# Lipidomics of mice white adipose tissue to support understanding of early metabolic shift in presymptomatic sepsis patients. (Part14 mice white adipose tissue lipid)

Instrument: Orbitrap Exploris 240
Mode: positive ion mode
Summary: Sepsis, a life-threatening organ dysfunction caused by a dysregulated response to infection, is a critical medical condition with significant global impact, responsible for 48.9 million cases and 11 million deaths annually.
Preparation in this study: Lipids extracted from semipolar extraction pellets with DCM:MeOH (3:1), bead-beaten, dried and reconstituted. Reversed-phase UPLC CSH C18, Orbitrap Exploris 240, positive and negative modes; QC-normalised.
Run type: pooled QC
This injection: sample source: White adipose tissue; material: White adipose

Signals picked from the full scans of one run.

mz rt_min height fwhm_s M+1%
1322.323 13.69 8.1e5 4 126
816.648 13.70 4.4e6 6 43
842.663 13.70 3.5e6 5 51
1288.270 13.70 2.5e6 28 -
1429.240 13.70 2.2e6 5 120
1267.262 13.70 2.2e6 3 121
758.630 13.70 2.2e6 5 -
702.214 13.70 1.8e6 16 60
1266.262 13.70 1.6e6 3 -
800.661 13.70 1.5e6 4 -
1044.220 13.70 1.3e6 14 64
679.483 13.70 1.1e6 3 -
1272.240 13.70 9.9e5 7 -
852.251 13.70 9.7e5 14 50
1225.326 13.70 9.6e5 5 -
1327.315 13.70 9.0e5 4 -
778.231 13.70 8.9e5 13 -
1290.267 13.70 8.5e5 13 -
577.519 13.71 5.8e6 4 34
1286.271 13.71 5.2e6 29 -
595.530 13.71 3.6e6 4 43
1414.222 13.71 3.3e6 3 107
680.481 13.71 3.2e6 16 48
313.274 13.71 2.9e6 3 -
654.603 13.71 2.7e6 3 33
664.457 13.71 2.4e6 32 -
708.512 13.71 2.1e6 10 -
1224.249 13.71 1.9e6 6 54
1325.309 13.71 1.3e6 5 -
685.499 13.71 1.2e6 3 -
1264.352 13.71 8.5e5 10 -
846.622 13.71 7.0e5 3 -
1129.374 13.71 6.4e5 5 -
662.572 13.72 6.3e6 3 48
950.324 13.72 4.3e6 3 79
667.528 13.72 2.1e6 3 62
746.629 13.72 1.7e6 4 43
1174.285 13.72 1.6e6 8 -
892.679 13.72 1.1e6 4 74
1400.303 13.72 9.1e5 13 118
704.583 13.73 7.8e6 4 48
718.598 13.73 5.0e6 4 60
1324.173 13.73 4.8e6 3 89
1339.189 13.73 4.4e6 3 93
1284.275 13.73 4.0e6 17 -
1238.050 13.73 3.8e6 3 93
1338.188 13.73 3.0e6 3 -
1342.335 13.73 2.6e6 11 -
964.337 13.73 2.2e6 3 94
1347.239 13.73 1.9e6 15 64
978.354 13.73 1.7e6 3 87
760.644 13.73 1.5e6 3 53
709.541 13.73 1.4e6 3 -
1319.073 13.73 1.3e6 3 86
372.102 13.73 9.1e5 4 -
1130.365 13.73 9.0e5 3 -
668.618 13.73 8.7e5 6 -
1318.075 13.73 8.1e5 3 -
1310.257 13.73 8.1e5 10 118
1406.205 13.73 7.1e5 5 -
1345.334 13.73 7.1e5 6 -
1287.271 13.74 3.9e6 28 -
1026.283 13.74 2.1e6 4 81
693.561 13.74 1.7e6 3 42
952.302 13.75 8.7e6 6 83
1208.284 13.75 4.3e6 12 78
908.280 13.75 3.4e6 8 -
909.281 13.75 3.3e6 8 90
931.218 13.75 2.6e6 4 54
945.200 13.75 2.4e6 5 -
866.663 13.75 2.3e6 5 68
688.611 13.75 2.1e6 5 -
1117.350 13.75 1.5e6 8 -
1255.195 13.75 9.0e5 11 83
665.460 13.75 8.1e5 12 -
834.220 13.75 7.5e5 6 69
1046.216 13.75 7.3e5 6 -
724.558 13.75 7.2e5 3 -
891.232 13.76 8.7e6 4 44
1264.066 13.76 8.4e6 3 79
659.501 13.76 8.4e6 5 46
603.534 13.76 5.8e6 4 40
1446.159 13.76 5.8e6 6 128
339.289 13.76 5.4e6 6 33
663.454 13.76 5.0e6 19 -
621.546 13.76 3.4e6 4 -
998.289 13.76 3.1e6 10 -
818.193 13.76 2.9e6 4 71
1000.289 13.76 2.8e6 11 -
817.193 13.76 2.8e6 3 -
946.201 13.76 2.5e6 4 75
930.223 13.76 1.9e6 4 -
628.195 13.76 1.2e6 16 -
848.272 13.76 1.1e6 5 67
705.494 13.76 1.1e6 3 -
951.284 13.76 1.1e6 3 -
704.213 13.76 8.9e5 15 -
1101.214 13.76 7.8e5 5 -
1181.295 13.76 6.5e5 3 -
1132.274 13.77 7.9e6 5 108
